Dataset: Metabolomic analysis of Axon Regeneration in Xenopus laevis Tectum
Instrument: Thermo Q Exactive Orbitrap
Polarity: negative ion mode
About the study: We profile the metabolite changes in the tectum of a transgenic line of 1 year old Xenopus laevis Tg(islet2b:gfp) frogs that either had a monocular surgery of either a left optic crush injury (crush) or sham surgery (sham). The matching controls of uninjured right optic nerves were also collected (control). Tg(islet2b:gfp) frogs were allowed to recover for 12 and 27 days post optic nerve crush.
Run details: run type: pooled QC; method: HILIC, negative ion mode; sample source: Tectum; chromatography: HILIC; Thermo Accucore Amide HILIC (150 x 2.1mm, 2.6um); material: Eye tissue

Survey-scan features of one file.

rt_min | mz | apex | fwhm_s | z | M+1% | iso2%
2.87 | 386.0751 | 6.5e4 | 8 | - | - | -
2.87 | 241.7579 | 6.1e4 | 8 | - | - | -
2.87 | 174.0941 | 5.8e4 | 8 | - | - | -
2.87 | 243.7553 | 5.3e4 | 8 | - | - | -
2.87 | 144.9909 | 5.0e4 | 14 | - | - | -
2.87 | 314.1127 | 4.0e4 | 8 | - | - | -
2.87 | 239.7604 | 3.9e4 | 8 | - | - | -
2.87 | 156.0560 | 3.8e4 | 7 | - | - | -
2.87 | 260.1408 | 3.7e4 | 8 | - | - | -
2.87 | 232.1091 | 3.6e4 | 8 | - | - | -
2.87 | 194.9882 | 3.5e4 | 38 | 1 | 5 | -
2.87 | 203.7987 | 3.3e4 | 7 | - | - | -
2.87 | 259.8165 | 3.0e4 | 16 | - | - | -
2.87 | 259.0502 | 2.7e4 | 8 | - | - | -
2.87 | 228.9940 | 2.6e4 | 9 | - | - | -
2.87 | 383.1576 | 2.6e4 | 8 | - | - | -
2.87 | 197.8025 | 2.3e4 | 5 | - | - | -
2.87 | 218.1031 | 2.3e4 | 9 | - | - | -
2.87 | 197.8121 | 2.0e4 | 9 | - | - | -
2.87 | 134.0463 | 2.0e4 | 9 | - | - | -
2.87 | 321.1031 | 2.0e4 | 10 | - | - | -
2.87 | 236.0959 | 1.9e4 | 8 | - | - | -
2.87 | 110.9989 | 1.7e4 | 9 | - | - | -
2.87 | 195.8054 | 1.7e4 | 7 | - | - | -
2.87 | 182.9880 | 1.4e4 | 9 | - | - | -
2.87 | 284.0812 | 1.4e4 | 8 | - | - | -
2.87 | 368.0843 | 1.4e4 | 8 | - | - | -
2.87 | 202.8021 | 1.2e4 | 6 | - | - | -
2.87 | 209.0614 | 1.1e4 | 8 | - | - | -
2.87 | 408.1795 | 1.0e4 | 9 | - | - | -
2.87 | 117.0183 | 9.4e3 | 10 | - | - | -
2.87 | 222.8112 | 9.0e3 | 12 | - | - | -
2.87 | 177.8442 | 8.3e3 | 12 | - | - | -
2.87 | 518.0749 | 8.2e3 | 12 | - | - | -
2.87 | 173.0042 | 8.1e3 | 6 | - | - | -
2.87 | 131.9892 | 7.5e3 | 5 | - | - | -
2.87 | 117.0195 | 7.5e3 | 10 | - | - | -
2.87 | 220.1001 | 7.1e3 | 9 | - | - | -
2.87 | 179.8414 | 6.1e3 | 6 | - | - | -
2.87 | 256.8221 | 6.0e3 | 6 | - | - | -
2.87 | 179.8402 | 5.9e3 | 14 | - | - | -
2.87 | 245.7928 | 5.6e3 | 7 | - | - | -
2.89 | 244.9854 | 9.2e4 | 79 | 1 | 6 | -
2.89 | 294.9824 | 1.9e4 | 28 | - | - | -
2.89 | 218.8169 | 1.8e4 | 8 | - | - | -
2.89 | 298.9433 | 1.5e4 | 9 | - | - | -
2.89 | 594.3226 | 1.5e4 | 8 | 1 | 54 | -
2.89 | 258.9849 | 1.3e4 | 7 | - | - | -
2.89 | 312.9732 | 1.0e4 | 27 | - | - | -
2.89 | 180.9888 | 9.6e3 | 19 | - | - | -
2.89 | 195.8156 | 7.3e3 | 10 | - | - | -
2.89 | 213.9823 | 6.7e3 | 8 | - | - | -
2.91 | 139.0010 | 6.0e4 | 3 | - | - | -
2.91 | 153.9913 | 1.9e4 | 8 | - | - | -
2.91 | 118.0036 | 1.7e4 | 8 | - | - | -
2.91 | 362.9700 | 7.1e3 | 46 | - | - | -
2.93 | 345.1838 | 6.3e4 | 9 | - | - | -
2.93 | 200.8051 | 4.3e4 | 9 | - | - | -
2.93 | 246.1249 | 3.4e4 | 8 | - | - | -
2.93 | 336.0782 | 3.3e4 | 10 | 1 | 18 | -
2.93 | 128.9586 | 3.2e4 | 4 | - | - | -
2.93 | 418.0813 | 2.8e4 | 9 | 1 | 16 | -
2.93 | 298.0967 | 2.8e4 | 10 | - | - | -
2.93 | 220.8141 | 2.5e4 | 10 | - | - | -
2.93 | 250.1118 | 2.3e4 | 10 | - | - | -
2.93 | 382.1639 | 2.1e4 | 16 | - | - | -
2.93 | 270.0655 | 1.7e4 | 8 | - | - | -
2.93 | 318.0874 | 1.5e4 | 9 | - | - | -
2.93 | 433.2363 | 1.5e4 | 10 | - | - | -
2.93 | 137.0082 | 1.4e4 | 4 | - | - | -
2.93 | 219.0906 | 1.3e4 | 14 | - | - | -
2.93 | 112.9823 | 1.3e4 | 16 | - | - | -
2.93 | 252.1088 | 1.2e4 | 5 | - | - | -
2.93 | 121.0033 | 1.1e4 | 9 | - | - | -
2.93 | 264.1357 | 1.1e4 | 10 | - | - | -
2.93 | 387.0784 | 1.1e4 | 10 | - | - | -
2.93 | 287.1516 | 1.0e4 | 4 | - | - | -
2.93 | 257.0468 | 8.5e3 | 9 | - | - | -
2.93 | 224.0772 | 8.1e3 | 8 | - | - | -
2.93 | 131.0353 | 8.0e3 | 9 | - | - | -
2.93 | 130.9915 | 7.3e3 | 9 | - | - | -
2.93 | 210.0711 | 5.5e3 | 12 | - | - | -
2.96 | 178.9766 | 8.5e4 | 3 | - | - | -
2.96 | 148.9516 | 1.1e4 | 5 | - | - | -
2.96 | 84.9894 | 1.0e4 | 4 | - | - | -
3.00 | 134.8638 | 5.7e4 | 4 | - | - | -
3.01 | 164.0039 | 1.7e4 | 4 | - | - | -
3.05 | 186.0015 | 7.9e4 | 3 | - | - | -
3.05 | 155.8734 | 7.4e4 | 4 | - | - | -
3.05 | 162.9817 | 7.3e4 | 4 | - | - | -
3.05 | 391.1895 | 7.1e4 | 6 | 1 | 24 | -
3.05 | 172.0836 | 6.8e4 | 6 | - | - | -
3.05 | 68.9945 | 6.6e4 | 7 | - | - | -
3.05 | 123.9011 | 6.3e4 | 4 | - | - | -
3.05 | 139.0011 | 6.2e4 | 5 | - | - | -
3.05 | 328.1284 | 6.1e4 | 5 | 1 | 11 | -
3.05 | 255.8224 | 5.5e4 | 4 | - | - | -
3.05 | 257.8195 | 5.1e4 | 4 | - | - | -
3.05 | 136.8611 | 5.0e4 | 4 | - | - | -
3.05 | 386.0752 | 4.8e4 | 6 | 1 | 17 | -
3.05 | 178.9767 | 4.7e4 | 7 | - | - | -
3.05 | 314.1128 | 4.4e4 | 4 | 1 | 11 | -
3.05 | 345.1839 | 4.2e4 | 4 | 1 | 26 | -
3.05 | 135.9701 | 4.1e4 | 5 | - | - | -
3.05 | 156.0560 | 4.0e4 | 4 | - | - | -
3.05 | 146.9379 | 3.6e4 | 3 | - | - | -
3.05 | 300.0972 | 3.5e4 | 5 | 1 | 15 | -
3.05 | 187.1066 | 3.1e4 | 4 | - | - | -
3.05 | 178.8150 | 2.9e4 | 3 | - | - | -
3.05 | 157.8719 | 2.9e4 | 4 | - | - | -
3.05 | 191.0000 | 2.9e4 | 7 | - | - | -
3.05 | 125.8993 | 2.9e4 | 4 | - | - | -
3.05 | 241.7580 | 2.7e4 | 7 | - | - | -
3.05 | 221.8005 | 2.6e4 | 4 | - | - | -
3.05 | 223.7987 | 2.5e4 | 3 | - | - | -
3.05 | 176.8168 | 2.4e4 | 3 | - | - | -
3.05 | 243.7554 | 2.3e4 | 6 | - | - | -
3.05 | 214.8798 | 2.2e4 | 4 | - | - | -
3.05 | 191.8548 | 2.1e4 | 4 | - | - | -
3.05 | 125.8982 | 2.1e4 | 4 | - | - | -
3.05 | 222.8297 | 2.0e4 | 4 | - | - | -
3.05 | 224.8268 | 1.9e4 | 4 | - | - | -
3.05 | 134.0463 | 1.8e4 | 5 | - | - | -
3.05 | 383.1576 | 1.8e4 | 4 | - | - | -
3.05 | 235.9261 | 1.8e4 | 6 | - | - | -
3.05 | 155.9698 | 1.7e4 | 3 | - | - | -
3.05 | 129.9748 | 1.7e4 | 3 | - | - | -
3.05 | 203.7987 | 1.7e4 | 8 | - | - | -
3.05 | 277.1310 | 1.7e4 | 5 | - | - | -
3.05 | 287.0783 | 1.6e4 | 4 | - | - | -
3.05 | 185.8653 | 1.6e4 | 4 | - | - | -
3.05 | 138.0047 | 1.5e4 | 6 | - | - | -
3.05 | 157.8703 | 1.5e4 | 5 | - | - | -
3.05 | 225.7957 | 1.4e4 | 4 | - | - | -
3.05 | 249.0996 | 1.4e4 | 4 | - | - | -
3.05 | 118.0036 | 1.4e4 | 8 | - | - | -
3.05 | 172.0637 | 1.4e4 | 4 | - | - | -
3.05 | 259.8165 | 1.3e4 | 6 | - | - | -
3.05 | 127.8964 | 1.3e4 | 3 | - | - | -
3.05 | 172.0951 | 1.2e4 | 6 | - | - | -
3.05 | 172.0272 | 1.2e4 | 10 | - | - | -
3.05 | 273.8277 | 1.2e4 | 3 | - | - | -
3.05 | 382.1639 | 1.1e4 | 5 | - | - | -
3.05 | 172.1098 | 1.1e4 | 6 | - | - | -
3.05 | 231.0711 | 1.0e4 | 6 | - | - | -
3.05 | 236.0808 | 9.9e3 | 4 | - | - | -
3.05 | 159.8687 | 9.9e3 | 6 | - | - | -
3.05 | 368.0844 | 9.7e3 | 4 | - | - | -
3.05 | 254.0124 | 9.1e3 | 4 | - | - | -
3.05 | 298.9433 | 7.4e3 | 16 | - | - | -
3.05 | 220.0976 | 6.8e3 | 7 | - | - | -
3.05 | 248.9734 | 6.5e3 | 6 | - | - | -
3.05 | 419.2208 | 6.2e3 | 8 | - | - | -
3.05 | 222.8112 | 6.0e3 | 5 | - | - | -
3.05 | 408.1794 | 5.6e3 | 9 | - | - | -
3.07 | 128.9587 | 8.8e4 | 4 | - | - | -
3.07 | 205.8395 | 7.7e4 | 4 | - | - | -
3.07 | 207.8366 | 7.5e4 | 3 | - | - | -
3.07 | 180.9726 | 5.5e4 | 4 | - | - | -
3.07 | 170.8703 | 5.4e4 | 3 | - | - | -
3.07 | 421.2274 | 5.3e4 | 4 | 1 | 19 | -
3.07 | 172.8673 | 3.8e4 | 3 | - | - | -
3.07 | 189.9312 | 3.7e4 | 3 | - | - | -
3.07 | 137.0083 | 2.6e4 | 4 | - | - | -
3.07 | 182.8962 | 2.5e4 | 3 | - | - | -
3.07 | 118.0136 | 2.5e4 | 3 | - | - | -
3.07 | 248.9608 | 2.1e4 | 4 | - | - | -
3.07 | 209.8336 | 2.1e4 | 4 | - | - | -
3.07 | 197.0313 | 2.1e4 | 5 | - | - | -
3.07 | 146.9651 | 2.1e4 | 5 | - | - | -
3.07 | 181.0362 | 1.7e4 | 4 | - | - | -
3.07 | 206.0126 | 1.6e4 | 8 | - | - | -
3.07 | 166.8326 | 1.6e4 | 3 | - | - | -
3.07 | 196.9466 | 1.6e4 | 12 | - | - | -
3.07 | 130.9557 | 1.4e4 | 4 | - | - | -
3.07 | 207.9184 | 1.3e4 | 6 | - | - | -
3.07 | 179.9023 | 1.3e4 | 7 | - | - | -
3.07 | 325.1847 | 1.2e4 | 4 | - | - | -
3.07 | 263.1153 | 1.1e4 | 8 | - | - | -
3.07 | 221.8523 | 1.1e4 | 10 | - | - | -
3.07 | 119.9459 | 1.0e4 | 9 | - | - | -
3.07 | 117.0183 | 1.0e4 | 6 | - | - | -
3.07 | 219.8553 | 1.0e4 | 5 | - | - | -
3.07 | 316.9481 | 1.0e4 | 18 | - | - | -
3.07 | 311.1691 | 9.8e3 | 5 | - | - | -
3.07 | 89.0232 | 9.6e3 | 10 | - | - | -
3.07 | 88.0028 | 9.6e3 | 10 | - | - | -
3.07 | 126.9213 | 9.4e3 | 7 | - | - | -
3.07 | 142.8958 | 8.8e3 | 9 | - | - | -
3.07 | 124.9234 | 8.8e3 | 4 | - | - | -
3.07 | 267.9532 | 8.4e3 | 19 | - | - | -
3.07 | 275.8245 | 8.0e3 | 4 | - | - | -
3.07 | 75.0075 | 7.6e3 | 6 | - | - | -
3.07 | 215.8684 | 5.9e3 | 3 | - | - | -
3.07 | 103.0138 | 5.8e3 | 13 | - | - | -
3.08 | 172.0806 | 9.5e3 | 9 | - | - | -
3.10 | 193.8151 | 8.5e4 | 9 | - | - | -
3.10 | 198.8080 | 3.9e4 | 14 | - | - | -
3.10 | 196.8109 | 2.8e4 | 16 | - | - | -
3.10 | 218.0877 | 6.7e3 | 10 | - | - | -
3.14 | 164.8353 | 2.9e4 | 4 | - | - | -
3.15 | 87.7144 | 6.1e3 | 9 | - | - | -
3.17 | 137.0082 | 4.6e4 | 4 | - | - | -
3.17 | 128.9586 | 4.3e4 | 7 | - | - | -
3.17 | 248.9606 | 2.0e4 | 7 | - | - | -
3.19 | 68.9944 | 6.0e4 | 7 | - | - | -
3.19 | 193.8151 | 5.6e4 | 7 | - | - | -
3.19 | 135.9700 | 3.3e4 | 6 | - | - | -
3.19 | 221.8003 | 2.4e4 | 7 | - | - | -
3.19 | 125.8992 | 2.3e4 | 5 | - | - | -
3.19 | 112.9865 | 2.2e4 | 7 | - | - | -
3.19 | 245.9474 | 1.8e4 | 6 | - | - | -
3.19 | 219.0905 | 1.5e4 | 6 | - | - | -
3.19 | 225.7957 | 1.4e4 | 6 | - | - | -
3.19 | 187.0023 | 9.3e3 | 12 | - | - | -
3.19 | 288.0879 | 8.7e3 | 5 | - | - | -
3.19 | 171.0071 | 8.1e3 | 5 | - | - | -
3.19 | 318.0873 | 7.9e3 | 5 | - | - | -
3.19 | 249.9422 | 7.8e3 | 14 | - | - | -
3.19 | 776.5460 | 7.7e3 | 13 | - | - | -
3.19 | 127.8963 | 7.0e3 | 9 | - | - | -
3.19 | 121.0033 | 6.5e3 | 20 | - | - | -
3.19 | 131.0353 | 6.3e3 | 15 | - | - | -
3.19 | 850.5621 | 6.1e3 | 12 | - | - | -
3.19 | 117.0196 | 5.7e3 | 7 | - | - | -
3.20 | 173.0844 | 9.5e4 | 8 | 1 | 13 | -
3.20 | 123.9010 | 5.2e4 | 6 | - | - | -
3.20 | 136.8610 | 4.4e4 | 6 | - | - | -
3.20 | 156.0559 | 4.4e4 | 4 | - | - | -
3.20 | 231.9316 | 4.0e4 | 5 | - | - | -
3.20 | 234.9875 | 4.0e4 | 8 | - | - | -
3.20 | 260.1407 | 3.9e4 | 15 | 1 | 17 | -
3.20 | 232.1091 | 3.3e4 | 15 | 1 | 15 | -
3.20 | 246.1248 | 3.2e4 | 7 | 1 | 20 | -
3.20 | 187.8605 | 2.4e4 | 4 | - | - | -
3.20 | 223.7985 | 2.0e4 | 7 | - | - | -
3.20 | 265.0194 | 1.7e4 | 7 | - | - | -
3.20 | 321.1030 | 1.4e4 | 6 | - | - | -
3.20 | 114.0163 | 1.3e4 | 14 | - | - | -
3.20 | 157.8717 | 1.2e4 | 10 | - | - | -
3.20 | 125.8981 | 1.2e4 | 7 | - | - | -
3.20 | 185.0216 | 1.1e4 | 14 | - | - | -
3.20 | 249.0995 | 1.1e4 | 7 | - | - | -
3.20 | 236.9846 | 1.0e4 | 12 | - | - | -
3.20 | 115.0026 | 1.0e4 | 15 | - | - | -
3.20 | 264.1357 | 9.8e3 | 6 | - | - | -
3.20 | 293.0895 | 8.1e3 | 7 | - | - | -
3.20 | 87.7146 | 7.9e3 | 4 | - | - | -
3.20 | 135.0749 | 7.8e3 | 5 | - | - | -
3.20 | 293.1763 | 6.7e3 | 12 | - | - | -
3.20 | 195.0505 | 6.5e3 | 13 | - | - | -
3.20 | 87.7128 | 6.0e3 | 12 | - | - | -
3.22 | 146.9378 | 2.4e4 | 6 | - | - | -
3.22 | 264.9347 | 6.7e3 | 10 | - | - | -
3.22 | 276.0992 | 5.9e3 | 7 | - | - | -
3.29 | 68.9944 | 3.1e4 | 5 | - | - | -
3.31 | 105.0182 | 2.5e4 | 4 | - | - | -
3.31 | 139.0010 | 1.2e4 | 6 | - | - | -
3.31 | 88.0028 | 1.0e4 | 4 | - | - | -
3.33 | 107.9927 | 2.0e4 | 5 | - | - | -
3.34 | 144.9909 | 2.5e4 | 8 | - | - | -
3.43 | 193.8151 | 9.2e4 | 7 | - | - | -
3.43 | 148.0065 | 8.9e4 | 4 | - | - | -
3.43 | 123.9010 | 5.1e4 | 5 | - | - | -
3.43 | 186.0014 | 4.8e4 | 3 | 1 | 10 | -
3.43 | 232.1091 | 4.4e4 | 4 | - | - | -
3.43 | 198.8080 | 4.3e4 | 5 | - | - | -
3.43 | 68.9944 | 4.2e4 | 10 | - | - | -
3.43 | 105.0182 | 3.9e4 | 3 | - | - | -
3.43 | 144.9909 | 3.6e4 | 5 | 1 | 5 | -
3.43 | 189.8576 | 3.5e4 | 4 | - | - | -
3.43 | 231.9315 | 3.2e4 | 4 | - | - | -
3.43 | 221.8003 | 3.1e4 | 4 | - | - | -
3.43 | 107.9927 | 2.8e4 | 5 | - | - | -
3.43 | 223.7984 | 2.7e4 | 4 | - | - | -
3.43 | 180.8990 | 2.6e4 | 4 | - | - | -
3.43 | 194.9882 | 2.6e4 | 29 | - | - | -
3.43 | 135.9700 | 2.5e4 | 5 | - | - | -
3.43 | 234.9876 | 2.2e4 | 4 | - | - | -
3.43 | 178.8148 | 1.7e4 | 4 | - | - | -
3.43 | 214.0215 | 1.5e4 | 4 | - | - | -
3.43 | 245.9474 | 1.3e4 | 4 | - | - | -
3.43 | 172.0640 | 1.3e4 | 4 | - | - | -
3.43 | 88.0028 | 1.3e4 | 4 | - | - | -
3.43 | 155.9697 | 1.3e4 | 4 | - | - | -
3.43 | 137.0082 | 1.2e4 | 4 | - | - | -
3.43 | 164.0040 | 1.2e4 | 3 | - | - | -
3.43 | 105.9593 | 1.2e4 | 6 | - | - | -
3.43 | 118.0135 | 1.2e4 | 4 | - | - | -
3.43 | 392.1926 | 1.1e4 | 4 | - | - | -
3.43 | 307.9610 | 1.0e4 | 4 | - | - | -
3.43 | 172.1100 | 8.3e3 | 7 | - | - | -
3.43 | 804.5775 | 7.9e3 | 6 | - | - | -
3.43 | 433.2364 | 7.7e3 | 4 | - | - | -
3.43 | 236.9845 | 7.3e3 | 4 | - | - | -
3.43 | 197.8025 | 6.8e3 | 6 | - | - | -
3.43 | 220.0976 | 6.6e3 | 4 | - | - | -
3.45 | 172.0834 | 4.6e4 | 12 | - | - | -
3.45 | 789.4140 | 6.6e3 | 7 | - | - | -
3.47 | 178.9767 | 2.4e4 | 8 | - | - | -
3.52 | 186.0014 | 1.9e4 | 6 | - | - | -
3.54 | 197.8024 | 8.9e3 | 6 | - | - | -
3.55 | 178.9766 | 3.4e4 | 6 | - | - | -
3.55 | 105.0182 | 3.4e4 | 5 | - | - | -
3.55 | 128.9586 | 3.4e4 | 4 | - | - | -
3.55 | 107.9927 | 2.9e4 | 12 | - | - | -
3.57 | 155.8733 | 9.3e4 | 10 | - | - | -
3.57 | 172.0842 | 7.6e4 | 3 | - | - | -
3.57 | 172.0835 | 7.3e4 | 5 | - | - | -
3.57 | 68.9944 | 6.4e4 | 22 | - | - | -
3.57 | 148.0065 | 6.4e4 | 9 | - | - | -
3.57 | 180.8991 | 5.3e4 | 4 | - | - | -
3.57 | 186.0015 | 5.1e4 | 5 | - | - | -
3.57 | 138.8592 | 4.8e4 | 5 | - | - | -
3.57 | 144.9909 | 3.8e4 | 16 | - | - | -
3.57 | 196.8109 | 3.6e4 | 13 | - | - | -
3.57 | 300.0971 | 3.2e4 | 5 | 1 | 15 | -
3.57 | 146.9378 | 3.2e4 | 5 | - | - | -
3.57 | 139.0010 | 3.0e4 | 5 | - | - | -
3.57 | 336.0782 | 2.8e4 | 6 | - | - | -
3.57 | 135.0303 | 2.5e4 | 7 | - | - | -
3.57 | 222.8297 | 1.8e4 | 5 | - | - | -
3.57 | 287.0782 | 1.7e4 | 5 | - | - | -
3.57 | 224.8267 | 1.7e4 | 6 | - | - | -
3.57 | 137.0081 | 1.7e4 | 5 | - | - | -
3.57 | 214.8797 | 1.6e4 | 4 | - | - | -
3.57 | 185.8652 | 1.6e4 | 5 | - | - | -
3.57 | 164.0041 | 1.5e4 | 7 | - | - | -
3.57 | 241.7579 | 1.5e4 | 20 | - | - | -
3.57 | 275.8244 | 1.4e4 | 6 | - | - | -
3.57 | 126.8800 | 1.3e4 | 5 | - | - | -
3.57 | 243.7552 | 1.2e4 | 7 | - | - | -
3.57 | 159.8780 | 1.2e4 | 4 | - | - | -
3.57 | 188.9327 | 1.1e4 | 5 | - | - | -
3.57 | 273.8276 | 1.0e4 | 6 | - | - | -
3.57 | 195.8056 | 9.6e3 | 6 | - | - | -
3.57 | 197.8894 | 8.7e3 | 4 | - | - | -
3.57 | 288.0877 | 8.2e3 | 6 | - | - | -
3.57 | 216.8768 | 8.2e3 | 6 | - | - | -
3.57 | 346.1872 | 8.1e3 | 5 | - | - | -
3.57 | 254.0123 | 7.9e3 | 6 | - | - | -
3.57 | 145.9408 | 7.7e3 | 5 | - | - | -
3.57 | 240.8554 | 7.5e3 | 3 | - | - | -
3.57 | 207.9184 | 7.2e3 | 7 | - | - | -
3.57 | 178.9036 | 6.2e3 | 13 | - | - | -
3.57 | 286.0897 | 6.0e3 | 8 | - | - | -
3.61 | 189.8576 | 7.6e4 | 5 | 1 | 5 | -
3.61 | 128.9587 | 4.9e4 | 3 | - | - | -
3.61 | 180.9726 | 3.7e4 | 6 | - | - | -
3.61 | 129.9749 | 2.3e4 | 6 | - | - | -
3.61 | 248.9607 | 2.1e4 | 6 | - | - | -
3.61 | 102.9557 | 1.4e4 | 7 | - | - | -
3.61 | 91.0126 | 7.6e3 | 8 | - | - | -
3.62 | 199.8094 | 6.3e3 | 9 | - | - | -
3.66 | 82.9707 | 8.3e4 | 4 | - | - | -
3.66 | 195.8158 | 6.3e3 | 14 | - | - | -
3.68 | 112.9867 | 1.8e4 | 7 | - | - | -
3.68 | 134.8630 | 1.6e4 | 12 | - | - | -
3.69 | 189.8576 | 8.8e4 | 6 | - | - | -
3.69 | 112.9823 | 1.6e4 | 13 | - | - | -
3.69 | 500.2789 | 1.6e4 | 21 | 1 | 34 | -
3.69 | 218.0877 | 8.5e3 | 9 | - | - | -
3.69 | 236.0804 | 6.7e3 | 9 | - | - | -
3.71 | 138.8592 | 5.4e4 | 7 | - | - | -
3.71 | 524.2788 | 3.4e4 | 20 | - | - | -
3.71 | 137.0080 | 1.3e4 | 4 | - | - | -
3.71 | 248.9734 | 6.9e3 | 15 | - | - | -
3.75 | 179.8411 | 8.3e3 | 7 | - | - | -
3.76 | 107.9927 | 2.6e4 | 8 | - | - | -
3.78 | 148.0065 | 7.4e4 | 7 | - | - | -
3.78 | 94.9796 | 1.0e4 | 14 | - | - | -
3.78 | 268.0765 | 6.9e3 | 6 | - | - | -
3.78 | 172.1086 | 5.5e3 | 6 | - | - | -
3.78 | 107.9847 | 5.5e3 | 7 | - | - | -
3.80 | 225.7956 | 5.1e4 | 5 | - | - | -
3.80 | 186.0015 | 5.0e4 | 6 | - | - | -
3.80 | 135.9701 | 4.2e4 | 12 | - | - | -
3.80 | 277.1309 | 1.9e4 | 20 | - | - | -
3.80 | 118.0135 | 1.5e4 | 5 | - | - | -
3.80 | 137.0081 | 1.5e4 | 10 | - | - | -
3.80 | 164.0040 | 1.4e4 | 8 | - | - | -
3.80 | 219.0906 | 1.3e4 | 12 | - | - | -
3.80 | 249.0995 | 1.2e4 | 13 | - | - | -
3.80 | 110.9989 | 1.1e4 | 27 | - | - | -
3.80 | 102.9557 | 1.1e4 | 13 | - | - | -
3.80 | 180.8118 | 9.3e3 | 7 | - | - | -
3.80 | 329.1316 | 6.6e3 | 5 | - | - | -
3.82 | 172.0983 | 1.3e4 | 14 | - | - | -
3.82 | 172.0729 | 1.0e4 | 19 | - | - | -
3.82 | 384.9361 | 5.7e3 | 9 | - | - | -
3.85 | 248.9607 | 3.5e4 | 12 | - | - | -
3.85 | 197.8123 | 2.1e4 | 13 | - | - | -
3.85 | 172.1096 | 1.3e4 | 16 | - | - | -
3.85 | 91.0255 | 1.0e4 | 4 | - | - | -
3.85 | 146.9651 | 8.5e3 | 8 | - | - | -
3.85 | 179.8410 | 7.6e3 | 7 | - | - | -
3.85 | 196.9466 | 6.9e3 | 25 | - | - | -
3.85 | 172.0457 | 6.8e3 | 6 | - | - | -
3.85 | 264.9348 | 6.8e3 | 13 | - | - | -
3.85 | 191.9312 | 6.6e3 | 12 | - | - | -
